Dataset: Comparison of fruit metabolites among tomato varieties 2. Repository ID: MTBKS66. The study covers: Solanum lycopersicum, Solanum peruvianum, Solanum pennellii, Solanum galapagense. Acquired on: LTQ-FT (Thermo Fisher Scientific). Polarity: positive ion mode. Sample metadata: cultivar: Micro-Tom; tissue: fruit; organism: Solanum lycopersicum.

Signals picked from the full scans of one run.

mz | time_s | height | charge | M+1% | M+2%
236.186 | 2804 | 9.3e3 | - | - | -
469.348 | 2804 | 8.3e3 | - | - | -
309.999 | 2806 | 1.8e4 | - | - | -
761.610 | 2806 | 4.7e3 | - | - | -
610.297 | 2807 | 9.8e3 | - | - | -
378.020 | 2807 | 7.3e3 | - | - | -
760.605 | 2810 | 1.2e4 | - | - | -
610.305 | 2810 | 9.5e3 | - | - | -
758.509 | 2810 | 6.0e3 | - | - | -
553.264 | 2812 | 1.0e4 | - | - | -
788.551 | 2816 | 1.3e4 | - | - | -
378.040 | 2818 | 4.8e4 | - | - | -
1141.666 | 2818 | 2.2e4 | - | - | -
403.234 | 2819 | 2.7e4 | - | - | -
309.999 | 2819 | 2.6e4 | - | - | -
540.957 | 2819 | 7.2e3 | - | - | -
427.341 | 2821 | 2.4e4 | - | - | -
1139.616 | 2822 | 9.4e3 | - | - | -
470.359 | 2822 | 9.1e3 | - | - | -
1366.850 | 2824 | 1.9e4 | - | - | -
266.233 | 2824 | 1.6e4 | - | - | -
376.023 | 2824 | 6.9e3 | - | - | -
426.332 | 2825 | 1.7e4 | - | - | -
756.540 | 2825 | 1.4e4 | - | - | -
379.044 | 2827 | 6.9e3 | - | - | -
426.343 | 2828 | 7.7e3 | - | - | -
770.574 | 2831 | 1.1e4 | - | - | -
378.040 | 2834 | 5.5e4 | - | - | -
1034.622 | 2834 | 2.6e4 | 1 | 57 | -
1071.864 | 2836 | 9.5e3 | - | - | -
327.272 | 2836 | 7.4e3 | - | - | -
741.501 | 2837 | 1.3e4 | - | - | -
1140.665 | 2839 | 5.2e4 | - | - | -
741.512 | 2839 | 3.9e4 | - | - | -
758.543 | 2839 | 2.4e4 | - | - | -
249.206 | 2839 | 1.5e4 | - | - | -
756.528 | 2839 | 1.2e4 | - | - | -
1124.646 | 2839 | 1.1e4 | - | - | -
541.275 | 2839 | 7.0e3 | - | - | -
786.565 | 2839 | 4.4e3 | - | - | -
308.001 | 2840 | 2.6e4 | - | - | -
1366.856 | 2840 | 1.6e4 | - | - | -
470.360 | 2840 | 1.0e4 | - | - | -
380.042 | 2840 | 7.7e3 | - | - | -
1139.617 | 2840 | 7.2e3 | - | - | -
810.941 | 2840 | 6.3e3 | - | - | -
553.264 | 2842 | 1.5e4 | - | - | -
540.622 | 2842 | 7.1e3 | - | - | -
379.045 | 2842 | 4.9e3 | - | - | -
740.541 | 2851 | 4.7e4 | - | - | -
698.561 | 2851 | 2.3e4 | - | - | -
1070.860 | 2851 | 1.3e4 | - | - | -
741.557 | 2851 | 1.1e4 | - | - | -
740.465 | 2852 | 1.0e4 | - | - | -
1103.715 | 2855 | 9.5e3 | - | - | -
761.610 | 2855 | 6.0e3 | - | - | -
610.259 | 2857 | 5.7e3 | - | - | -
610.297 | 2858 | 1.6e4 | - | - | -
786.624 | 2858 | 1.3e4 | - | - | -
810.386 | 2858 | 1.1e4 | - | - | -
309.994 | 2858 | 5.6e3 | - | - | -
741.545 | 2860 | 1.9e4 | - | - | -
309.999 | 2861 | 2.5e4 | - | - | -
379.035 | 2861 | 1.6e4 | - | - | -
378.020 | 2863 | 7.2e3 | - | - | -
1369.885 | 2864 | 7.7e3 | - | - | -
378.040 | 2866 | 4.8e4 | - | - | -
382.030 | 2866 | 1.7e4 | - | - | -
741.557 | 2866 | 9.3e3 | - | - | -
760.606 | 2869 | 1.3e4 | - | - | -
740.568 | 2869 | 7.6e3 | - | - | -
786.562 | 2871 | 7.1e3 | - | - | -
740.553 | 2872 | 1.9e4 | - | - | -
309.999 | 2872 | 1.9e4 | - | - | -
610.298 | 2872 | 1.3e4 | - | - | -
1103.708 | 2872 | 1.0e4 | - | - | -
1139.620 | 2872 | 9.6e3 | 1 | 69 | -
570.460 | 2872 | 9.0e3 | - | - | -
415.199 | 2872 | 7.6e3 | - | - | -
760.620 | 2872 | 7.1e3 | - | - | -
381.037 | 2874 | 2.8e4 | - | - | -
143.060 | 2874 | 9.7e3 | - | - | -
818.416 | 2874 | 9.7e3 | - | - | -
540.603 | 2877 | 1.2e4 | - | - | -
787.592 | 2877 | 9.1e3 | - | - | -
702.540 | 2878 | 9.7e3 | - | - | -
810.439 | 2878 | 9.5e3 | - | - | -
540.622 | 2878 | 7.8e3 | - | - | -
378.020 | 2878 | 5.4e3 | - | - | -
760.561 | 2884 | 1.7e4 | - | - | -
553.264 | 2884 | 1.0e4 | - | - | -
541.274 | 2886 | 1.0e4 | - | - | -
758.508 | 2887 | 7.0e3 | - | - | -
741.557 | 2889 | 6.3e3 | - | - | -
470.359 | 2890 | 1.2e4 | - | - | -
311.995 | 2890 | 1.1e4 | - | - | -
743.536 | 2890 | 8.8e3 | - | - | -
823.529 | 2892 | 9.4e3 | - | - | -
742.517 | 2892 | 7.5e3 | - | - | -
783.575 | 2893 | 1.2e4 | - | - | -
1101.661 | 2893 | 8.0e3 | - | - | -
1369.872 | 2893 | 7.8e3 | - | - | -
740.540 | 2897 | 3.4e4 | - | - | -
726.363 | 2897 | 8.4e3 | - | - | -
741.579 | 2897 | 5.5e3 | - | - | -
746.567 | 2898 | 1.2e4 | - | - | -
235.176 | 2898 | 1.0e4 | - | - | -
266.233 | 2900 | 2.2e4 | - | - | -
1367.858 | 2900 | 1.6e4 | - | - | -
756.540 | 2900 | 1.4e4 | - | - | -
840.551 | 2900 | 1.4e4 | - | - | -
760.604 | 2900 | 1.2e4 | - | - | -
376.023 | 2903 | 6.7e3 | - | - | -
381.036 | 2904 | 2.6e4 | - | - | -
308.001 | 2904 | 2.5e4 | - | - | -
810.383 | 2904 | 1.2e4 | - | - | -
757.562 | 2906 | 4.5e4 | - | - | -
702.539 | 2906 | 1.4e4 | - | - | -
614.487 | 2906 | 1.4e4 | - | - | -
811.404 | 2906 | 1.2e4 | - | - | -
810.940 | 2906 | 9.5e3 | - | - | -
760.618 | 2906 | 7.2e3 | - | - | -
611.277 | 2906 | 6.4e3 | - | - | -
307.996 | 2906 | 4.8e3 | - | - | -
760.526 | 2906 | 4.7e3 | - | - | -
309.998 | 2909 | 1.6e4 | - | - | -
761.562 | 2909 | 7.8e3 | - | - | -
726.363 | 2912 | 8.9e3 | - | - | -
266.233 | 2914 | 1.7e4 | - | - | -
610.297 | 2915 | 1.3e4 | - | - | -
759.593 | 2915 | 1.1e4 | - | - | -
378.020 | 2915 | 6.2e3 | - | - | -
810.436 | 2917 | 8.4e3 | - | - | -
376.050 | 2917 | 7.2e3 | - | - | -
1140.624 | 2917 | 5.5e3 | - | - | -
786.586 | 2918 | 2.1e4 | 1 | 41 | -
540.939 | 2918 | 1.4e4 | - | - | -
756.540 | 2918 | 1.3e4 | - | - | -
570.459 | 2918 | 1.2e4 | - | - | -
810.451 | 2920 | 9.2e3 | - | - | -
541.617 | 2921 | 1.3e4 | - | - | -
810.888 | 2921 | 8.5e3 | - | - | -
818.415 | 2925 | 9.8e3 | - | - | -
1368.865 | 2926 | 1.7e4 | - | - | -
526.432 | 2926 | 8.0e3 | - | - | -
309.998 | 2928 | 2.4e4 | - | - | -
266.233 | 2928 | 1.8e4 | - | - | -
761.574 | 2928 | 1.3e4 | - | - | -
744.557 | 2929 | 2.0e4 | - | - | -
1132.743 | 2929 | 9.9e3 | - | - | -
1124.647 | 2929 | 9.5e3 | - | - | -
810.399 | 2933 | 2.8e4 | - | - | -
470.358 | 2933 | 1.2e4 | - | - | -
726.361 | 2933 | 1.0e4 | - | - | -
1123.720 | 2933 | 8.5e3 | - | - | -
236.187 | 2933 | 6.6e3 | - | - | -
382.030 | 2934 | 1.9e4 | - | - | -
540.604 | 2934 | 1.8e4 | - | - | -
553.598 | 2934 | 1.1e4 | - | - | -
379.044 | 2934 | 9.3e3 | - | - | -
1125.648 | 2934 | 6.1e3 | - | - | -
609.314 | 2934 | 5.3e3 | - | - | -
614.486 | 2936 | 1.8e4 | - | - | -
609.241 | 2936 | 8.0e3 | - | - | -
381.036 | 2937 | 2.5e4 | - | - | -
610.305 | 2937 | 8.3e3 | - | - | -
754.543 | 2939 | 9.6e3 | - | - | -
1366.851 | 2941 | 2.4e4 | - | - | -
738.491 | 2941 | 2.2e4 | 1 | 61 | -
740.510 | 2941 | 2.0e4 | - | - | -
553.264 | 2941 | 1.5e4 | - | - | -
761.574 | 2941 | 1.4e4 | - | - | -
810.437 | 2941 | 9.6e3 | 1 | 55 | -
541.274 | 2941 | 8.7e3 | - | - | -
380.042 | 2941 | 6.8e3 | - | - | -
786.623 | 2941 | 6.7e3 | - | - | -
235.176 | 2942 | 1.1e4 | - | - | -
611.276 | 2942 | 5.9e3 | - | - | -
311.995 | 2944 | 1.2e4 | - | - | -
1140.622 | 2944 | 8.3e3 | - | - | -
309.998 | 2945 | 2.3e4 | - | - | -
378.039 | 2947 | 4.9e4 | - | - | -
760.560 | 2947 | 1.2e4 | - | - | -
308.001 | 2949 | 2.5e4 | - | - | -
1101.662 | 2949 | 8.3e3 | - | - | -
739.486 | 2949 | 7.7e3 | - | - | -
376.023 | 2949 | 6.6e3 | - | - | -
702.540 | 2950 | 1.3e4 | - | - | -
739.529 | 2950 | 6.0e3 | - | - | -
1253.542 | 2953 | 1.3e4 | - | - | -
540.604 | 2955 | 1.3e4 | - | - | -
810.386 | 2955 | 1.1e4 | - | - | -
1103.709 | 2955 | 8.3e3 | - | - | -
757.529 | 2955 | 5.1e3 | - | - | -
811.400 | 2957 | 9.5e3 | - | - | -
760.619 | 2957 | 6.6e3 | - | - | -
607.255 | 2957 | 4.4e3 | - | - | -
607.267 | 2958 | 1.9e4 | - | - | -
610.297 | 2958 | 9.4e3 | - | - | -
786.564 | 2958 | 6.0e3 | - | - | -
810.886 | 2960 | 1.1e4 | - | - | -
540.623 | 2960 | 6.8e3 | - | - | -
526.424 | 2960 | 5.6e3 | - | - | -
810.463 | 2960 | 5.4e3 | - | - | -
553.599 | 2963 | 1.2e4 | - | - | -
526.433 | 2965 | 2.1e4 | - | - | -
658.512 | 2965 | 1.4e4 | - | - | -
761.609 | 2965 | 4.7e3 | - | - | -
738.525 | 2966 | 1.3e4 | - | - | -
810.607 | 2966 | 6.8e3 | - | - | -
759.605 | 2968 | 4.7e3 | - | - | -
726.362 | 2969 | 9.3e3 | - | - | -
738.538 | 2969 | 6.8e3 | - | - | -
236.178 | 2969 | 5.8e3 | - | - | -
381.036 | 2971 | 2.5e4 | - | - | -
738.492 | 2971 | 2.4e4 | - | - | -
1495.757 | 2971 | 1.2e4 | - | - | -
540.957 | 2971 | 6.0e3 | - | - | -
235.194 | 2971 | 5.2e3 | - | - | -
308.001 | 2973 | 2.7e4 | - | - | -
808.554 | 2974 | 9.5e3 | - | - | -
482.407 | 2977 | 1.6e4 | - | - | -
382.030 | 2979 | 2.0e4 | - | - | -
739.496 | 2979 | 1.1e4 | - | - | -
810.437 | 2979 | 8.3e3 | - | - | -
611.276 | 2979 | 6.6e3 | - | - | -
760.616 | 2979 | 6.2e3 | - | - | -
540.939 | 2981 | 1.3e4 | - | - | -
1123.721 | 2981 | 7.8e3 | - | - | -
757.543 | 2981 | 7.0e3 | - | - | -
1070.860 | 2981 | 6.6e3 | - | - | -
336.327 | 2982 | 1.5e4 | - | - | -
759.543 | 2982 | 1.0e4 | - | - | -
377.047 | 2982 | 6.9e3 | - | - | -
266.233 | 2984 | 2.1e4 | - | - | -
311.995 | 2984 | 1.1e4 | - | - | -
810.380 | 2984 | 9.7e3 | - | - | -
818.416 | 2986 | 1.0e4 | 2 | 97 | -
438.380 | 2987 | 1.5e4 | - | - | -
379.043 | 2987 | 7.0e3 | - | - | -
376.050 | 2987 | 6.8e3 | - | - | -
415.199 | 2989 | 7.5e3 | - | - | -
810.570 | 2991 | 4.5e3 | - | - | -
570.459 | 2992 | 2.2e4 | - | - | -
787.589 | 2992 | 9.1e3 | - | - | -
609.240 | 2992 | 8.8e3 | - | - | -
308.001 | 2994 | 2.8e4 | - | - | -
1253.535 | 2994 | 8.3e3 | - | - | -
540.593 | 2994 | 5.0e3 | - | - | -
381.036 | 2995 | 2.2e4 | - | - | -
810.900 | 2995 | 2.2e4 | - | - | -
470.359 | 2995 | 1.2e4 | - | - | -
786.563 | 2995 | 9.3e3 | - | - | -
394.354 | 2997 | 1.4e4 | - | - | -
810.604 | 2997 | 1.0e4 | - | - | -
738.537 | 2997 | 6.3e3 | - | - | -
609.312 | 3002 | 6.4e3 | - | - | -
378.020 | 3004 | 8.6e3 | - | - | -
309.998 | 3005 | 2.3e4 | - | - | -
610.296 | 3005 | 1.3e4 | - | - | -
642.534 | 3005 | 1.1e4 | - | - | -
842.523 | 3005 | 8.4e3 | - | - | -
376.050 | 3005 | 4.2e3 | - | - | -
788.613 | 3007 | 1.5e4 | - | - | -
429.367 | 3007 | 7.4e3 | - | - | -
381.036 | 3009 | 2.2e4 | - | - | -
810.383 | 3009 | 1.2e4 | - | - | -
469.348 | 3009 | 7.1e3 | - | - | -
540.604 | 3010 | 1.4e4 | - | - | -
810.437 | 3010 | 1.0e4 | - | - | -
391.285 | 3012 | 2.5e4 | - | - | -
266.233 | 3012 | 1.9e4 | - | - | -
761.609 | 3012 | 7.9e3 | - | - | -
714.491 | 3015 | 8.8e3 | - | - | -
236.178 | 3015 | 5.4e3 | - | - | -
482.406 | 3017 | 2.0e4 | - | - | -
810.885 | 3017 | 1.1e4 | - | - | -
1139.617 | 3017 | 8.6e3 | - | - | -
570.458 | 3017 | 7.7e3 | - | - | -
311.995 | 3019 | 1.0e4 | - | - | -
760.604 | 3020 | 1.4e4 | - | - | -
448.388 | 3020 | 1.1e4 | - | - | -
741.530 | 3020 | 9.6e3 | - | - | -
380.042 | 3020 | 9.6e3 | - | - | -
761.562 | 3020 | 8.7e3 | - | - | -
756.559 | 3022 | 6.7e4 | - | - | -
607.495 | 3024 | 1.3e4 | - | - | -
430.370 | 3025 | 8.8e3 | - | - | -
382.030 | 3027 | 1.8e4 | - | - | -
266.233 | 3027 | 1.7e4 | - | - | -
378.020 | 3027 | 8.6e3 | - | - | -
309.998 | 3029 | 2.3e4 | - | - | -
748.516 | 3029 | 1.4e4 | - | - | -
235.176 | 3029 | 1.0e4 | - | - | -
1139.695 | 3029 | 7.9e3 | - | - | -
376.023 | 3029 | 5.8e3 | - | - | -
796.553 | 3032 | 9.6e3 | - | - | -
447.384 | 3034 | 3.7e4 | - | - | -
818.917 | 3034 | 1.1e4 | - | - | -
1118.687 | 3040 | 5.2e3 | 1 | 102 | -
430.377 | 3042 | 3.6e4 | - | - | -
381.036 | 3042 | 2.7e4 | - | - | -
308.001 | 3042 | 2.3e4 | - | - | -
429.368 | 3042 | 1.8e4 | 1 | 36 | -
540.939 | 3042 | 1.7e4 | - | - | -
624.522 | 3042 | 1.3e4 | - | - | -
394.354 | 3042 | 1.2e4 | - | - | -
469.348 | 3042 | 9.9e3 | - | - | -
786.561 | 3042 | 4.4e3 | - | - | -
378.039 | 3044 | 4.7e4 | - | - | -
447.378 | 3044 | 9.2e3 | - | - | -
429.379 | 3047 | 7.8e3 | - | - | -
714.492 | 3049 | 1.8e4 | - | - | -
236.178 | 3049 | 1.0e4 | - | - | -
377.047 | 3049 | 9.0e3 | - | - | -
540.622 | 3049 | 7.2e3 | - | - | -
553.597 | 3050 | 1.0e4 | - | - | -
239.212 | 3050 | 8.0e3 | - | - | -
758.555 | 3052 | 3.4e4 | - | - | -
249.206 | 3052 | 1.7e4 | - | - | -
758.588 | 3052 | 1.5e4 | - | - | -
1253.540 | 3052 | 1.1e4 | - | - | -
311.995 | 3052 | 1.0e4 | - | - | -
714.535 | 3052 | 8.5e3 | - | - | -
376.023 | 3052 | 6.6e3 | - | - | -
810.939 | 3054 | 9.7e3 | - | - | -
379.044 | 3054 | 6.2e3 | - | - | -
415.199 | 3055 | 9.5e3 | - | - | -
1254.544 | 3057 | 1.1e4 | - | - | -
1368.863 | 3057 | 1.0e4 | - | - | -
1366.852 | 3057 | 9.8e3 | - | - | -
611.277 | 3059 | 6.4e3 | - | - | -
806.559 | 3060 | 1.2e4 | - | - | -
609.312 | 3062 | 7.6e3 | - | - | -
381.036 | 3065 | 3.0e4 | - | - | -
308.001 | 3065 | 2.6e4 | - | - | -
382.030 | 3065 | 1.9e4 | - | - | -
249.206 | 3065 | 1.5e4 | - | - | -
352.322 | 3065 | 1.0e4 | - | - | -
796.553 | 3065 | 7.7e3 | - | - | -
786.567 | 3065 | 7.1e3 | - | - | -
818.416 | 3067 | 1.3e4 | - | - | -
608.394 | 3069 | 2.4e4 | - | - | -
143.060 | 3069 | 8.2e3 | - | - | -
377.047 | 3069 | 8.1e3 | - | - | -
429.368 | 3069 | 7.0e3 | - | - | -
610.213 | 3070 | 6.5e3 | - | - | -
1102.665 | 3070 | 5.9e3 | - | - | -
810.886 | 3072 | 8.5e3 | - | - | -
812.427 | 3073 | 8.6e3 | - | - | -
541.616 | 3075 | 9.4e3 | - | - | -
376.023 | 3075 | 7.0e3 | - | - | -
540.603 | 3077 | 1.6e4 | - | - | -
806.559 | 3077 | 9.4e3 | - | - | -
239.212 | 3077 | 6.8e3 | - | - | -
610.305 | 3077 | 6.6e3 | - | - | -
309.998 | 3078 | 2.0e4 | - | - | -
1140.704 | 3078 | 5.1e3 | - | - | -
740.526 | 3080 | 1.4e4 | - | - | -
810.436 | 3080 | 1.3e4 | - | - | -
609.399 | 3080 | 7.3e3 | - | - | -
609.312 | 3083 | 1.1e4 | - | - | -
715.497 | 3083 | 1.1e4 | - | - | -
760.604 | 3083 | 9.3e3 | - | - | -
810.604 | 3083 | 9.2e3 | - | - | -
757.542 | 3083 | 4.2e3 | - | - | -
607.267 | 3085 | 2.2e4 | - | - | -
783.575 | 3085 | 1.0e4 | - | - | -
540.622 | 3085 | 7.9e3 | - | - | -
759.543 | 3087 | 8.4e3 | - | - | -
611.277 | 3087 | 7.4e3 | - | - | -
541.283 | 3089 | 3.4e4 | - | - | -
714.493 | 3089 | 2.7e4 | 1 | 31 | -
818.918 | 3089 | 1.0e4 | - | - | -
744.557 | 3089 | 1.0e4 | - | - | -
415.449 | 3089 | 9.9e3 | - | - | -
758.510 | 3089 | 5.3e3 | - | - | -
249.206 | 3095 | 1.3e4 | - | - | -
236.178 | 3095 | 4.9e3 | - | - | -
810.385 | 3097 | 9.8e3 | - | - | -
758.603 | 3097 | 6.9e3 | - | - | -
540.604 | 3099 | 1.3e4 | - | - | -
1101.662 | 3099 | 7.7e3 | - | - | -
308.001 | 3100 | 2.5e4 | - | - | -
379.044 | 3100 | 9.8e3 | - | - | -
610.213 | 3100 | 7.1e3 | - | - | -
415.199 | 3104 | 1.2e4 | - | - | -
1140.619 | 3104 | 6.8e3 | - | - | -
309.998 | 3106 | 2.5e4 | - | - | -
1142.669 | 3107 | 8.1e3 | - | - | -
428.354 | 3111 | 1.3e4 | - | - | -
470.358 | 3112 | 1.2e4 | - | - | -
759.557 | 3112 | 1.1e4 | - | - | -
818.918 | 3112 | 7.6e3 | - | - | -
810.436 | 3114 | 6.8e3 | - | - | -
810.886 | 3116 | 9.1e3 | - | - | -
811.402 | 3116 | 8.8e3 | - | - | -
758.588 | 3118 | 7.5e3 | - | - | -
812.424 | 3118 | 7.2e3 | - | - | -
308.001 | 3121 | 2.4e4 | - | - | -
